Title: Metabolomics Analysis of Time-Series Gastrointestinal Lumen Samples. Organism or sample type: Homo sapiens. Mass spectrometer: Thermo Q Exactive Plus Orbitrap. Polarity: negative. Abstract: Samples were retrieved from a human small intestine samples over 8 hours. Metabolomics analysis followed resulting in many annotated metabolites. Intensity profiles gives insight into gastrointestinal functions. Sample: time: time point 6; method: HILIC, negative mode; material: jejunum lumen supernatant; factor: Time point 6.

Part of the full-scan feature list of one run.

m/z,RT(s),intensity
65.013,193,2.3e5
362.072,193,7.1e4
92.926,193,1.6e5
152.115,193,1.7e5
115.038,193,1.2e5
116.919,193,1.5e5
84.007,194,1.5e5
101.932,194,2.7e5
65.013,194,2.1e5
377.180,194,1.7e5
257.042,194,7.5e4
167.835,195,5.7e5
75.007,197,1.3e5
223.045,197,6.3e5
240.035,197,1.2e5
85.028,198,9.1e4
129.018,198,4.6e5
65.013,198,2.5e5
132.866,199,6.2e5
147.028,199,4.3e5
84.007,199,2.0e5
116.024,199,1.1e5
101.932,199,2.7e5
111.007,199,1.6e5
132.866,200,6.1e5
84.007,200,1.9e5
240.138,201,2.1e5
84.007,203,1.6e5
153.040,203,1.0e5
65.013,203,2.5e5
101.932,204,2.8e5
134.893,204,1.2e5
96.958,205,8.6e4
159.028,205,2.8e5
84.007,205,1.7e5
92.926,205,1.4e5
116.024,205,1.1e5
97.028,206,8.9e4
152.034,206,7.5e4
99.007,206,1.1e5
116.927,207,4.1e5
215.055,207,2.3e5
94.923,207,1.0e5
133.013,208,5.3e5
185.044,208,7.9e4
281.006,209,1.4e5
98.938,209,1.3e5
87.007,209,1.3e5
245.029,209,9.5e4
113.023,210,1.5e5
101.932,210,2.8e5
96.958,211,1.1e5
239.076,211,9.5e4
65.013,211,2.2e5
84.007,211,1.8e5
203.035,211,1.4e5
178.042,212,1.1e5
85.028,212,8.1e4
75.007,212,1.3e5
132.866,212,5.8e5
141.018,212,3.6e5
132.866,213,5.6e5
101.932,214,2.8e5
218.102,215,2.1e5
101.023,215,1.3e5
103.038,215,1.1e5
184.984,215,3.2e5
116.024,215,1.2e5
134.893,216,1.3e5
115.002,216,8.5e4
112.986,217,4.3e5
112.987,217,2.1e5
84.007,217,2.3e5
94.923,218,9.9e4
94.923,219,9.8e4
65.013,219,2.6e5
155.033,219,1.0e5
173.080,219,3.9e5
75.007,220,1.1e5
94.923,220,9.9e4
132.866,221,5.5e5
116.927,221,4.2e5
345.045,221,1.4e5
65.013,222,2.4e5
75.007,223,1.2e5
94.923,223,1.0e5
253.092,224,5.1e5
175.023,224,3.6e5
84.007,224,2.0e5
243.063,224,1.9e5
132.866,224,5.3e5
101.932,224,2.8e5
207.086,224,2.4e5
92.926,224,1.7e5
311.076,224,3.1e5
335.061,225,8.7e4
101.932,225,2.7e5
137.034,225,1.2e5
116.927,225,4.1e5
347.053,225,2.7e5
